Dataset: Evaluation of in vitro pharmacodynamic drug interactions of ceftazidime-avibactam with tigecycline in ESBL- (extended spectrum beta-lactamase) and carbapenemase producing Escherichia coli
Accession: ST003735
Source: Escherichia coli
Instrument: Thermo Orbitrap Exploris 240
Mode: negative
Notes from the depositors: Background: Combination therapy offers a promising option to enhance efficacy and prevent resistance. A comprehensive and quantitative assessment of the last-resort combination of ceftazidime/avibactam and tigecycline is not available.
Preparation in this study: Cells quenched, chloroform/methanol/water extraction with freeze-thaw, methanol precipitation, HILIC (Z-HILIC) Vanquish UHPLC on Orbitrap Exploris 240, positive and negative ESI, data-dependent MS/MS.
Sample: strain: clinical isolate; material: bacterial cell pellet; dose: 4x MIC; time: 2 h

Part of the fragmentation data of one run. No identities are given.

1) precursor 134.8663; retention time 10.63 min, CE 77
strong (>30%): 134.8657
medium (5-30%): 99.9261
weak (<5%): 50.0164 60.0186 62.0877

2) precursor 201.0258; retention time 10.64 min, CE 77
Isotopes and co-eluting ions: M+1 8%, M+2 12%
strong (>30%): 59.0139
medium (5-30%): 157.0371
weak (<5%): 54.0186 161.0530 201.0258

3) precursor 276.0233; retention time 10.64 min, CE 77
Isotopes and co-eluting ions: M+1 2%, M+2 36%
strong (>30%): 168.9931 171.0084 185.0247 197.0007
medium (5-30%): 209.9509 226.9995 229.0150

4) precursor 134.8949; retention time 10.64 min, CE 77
strong (>30%): 134.8949
medium (5-30%): 99.9263

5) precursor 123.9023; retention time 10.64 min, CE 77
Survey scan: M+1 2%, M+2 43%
strong (>30%): 123.9023
medium (5-30%): 47.1325 59.2765 77.8396 81.2308 94.0303

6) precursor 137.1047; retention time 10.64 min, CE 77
strong (>30%): 137.1047
medium (5-30%): 92.0770 94.0211

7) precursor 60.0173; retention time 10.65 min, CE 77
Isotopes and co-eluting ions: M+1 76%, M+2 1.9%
strong (>30%): 60.0173

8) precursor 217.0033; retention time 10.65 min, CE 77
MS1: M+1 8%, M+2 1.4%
strong (>30%): 59.0139
medium (5-30%): 141.8660 174.9924 217.0039

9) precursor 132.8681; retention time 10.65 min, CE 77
strong (>30%): 132.8682
weak (<5%): 41.1141 64.3037

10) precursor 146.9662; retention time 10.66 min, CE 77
strong (>30%): 61.9885
weak (<5%): 45.9936

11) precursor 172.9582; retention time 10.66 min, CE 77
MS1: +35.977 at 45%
strong (>30%): 154.9477
medium (5-30%): 76.9704 111.0822 172.9580

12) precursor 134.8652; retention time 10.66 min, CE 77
strong (>30%): 134.8657
medium (5-30%): 99.9260
weak (<5%): 130.8348

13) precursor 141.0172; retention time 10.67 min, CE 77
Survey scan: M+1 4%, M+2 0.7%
strong (>30%): 59.0140

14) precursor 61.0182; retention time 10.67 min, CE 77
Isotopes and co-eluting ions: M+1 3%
strong (>30%): 61.0182

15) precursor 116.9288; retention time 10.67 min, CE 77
strong (>30%): 99.9261 116.9288
weak (<5%): 59.0140 73.0297

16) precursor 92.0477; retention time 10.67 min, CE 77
strong (>30%): 92.0480
medium (5-30%): 47.9498 65.0145

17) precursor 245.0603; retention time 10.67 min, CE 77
strong (>30%): 61.9885 129.1038 130.0883 143.0566 160.0827

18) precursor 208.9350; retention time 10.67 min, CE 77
strong (>30%): 69.7952 169.0488

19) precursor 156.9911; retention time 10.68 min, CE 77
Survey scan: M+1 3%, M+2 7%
strong (>30%): 59.0140
medium (5-30%): 74.8469
weak (<5%): 76.3136

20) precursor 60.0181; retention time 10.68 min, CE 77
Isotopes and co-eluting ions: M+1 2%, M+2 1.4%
strong (>30%): 60.0173

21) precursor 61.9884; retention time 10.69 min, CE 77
strong (>30%): 61.9885
medium (5-30%): 45.9935

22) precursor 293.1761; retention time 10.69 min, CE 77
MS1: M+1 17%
strong (>30%): 220.1473 221.1550 236.1066
medium (5-30%): 75.0335 124.1401

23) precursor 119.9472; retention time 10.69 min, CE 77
strong (>30%): 61.9885
medium (5-30%): 53.9806 69.9608

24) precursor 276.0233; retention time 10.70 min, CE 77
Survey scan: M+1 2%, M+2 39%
strong (>30%): 168.9936 171.0088 185.0253 196.9982 229.0144
medium (5-30%): 98.0625 112.9563 226.9987 262.8792

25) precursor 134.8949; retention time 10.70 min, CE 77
strong (>30%): 134.8948
medium (5-30%): 99.9259
weak (<5%): 41.0007 43.0116

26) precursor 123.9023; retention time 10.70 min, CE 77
strong (>30%): 123.9023
medium (5-30%): 69.0524 71.9809 115.6951

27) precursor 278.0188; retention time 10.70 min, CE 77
strong (>30%): 61.9884 170.9894 173.0050 187.0203

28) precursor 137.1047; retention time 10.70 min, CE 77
strong (>30%): 137.1048
medium (5-30%): 99.9259

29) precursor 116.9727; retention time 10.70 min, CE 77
strong (>30%): 99.9261
medium (5-30%): 73.0294 85.9374

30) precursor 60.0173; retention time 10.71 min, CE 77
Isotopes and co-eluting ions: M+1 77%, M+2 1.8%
strong (>30%): 60.0173
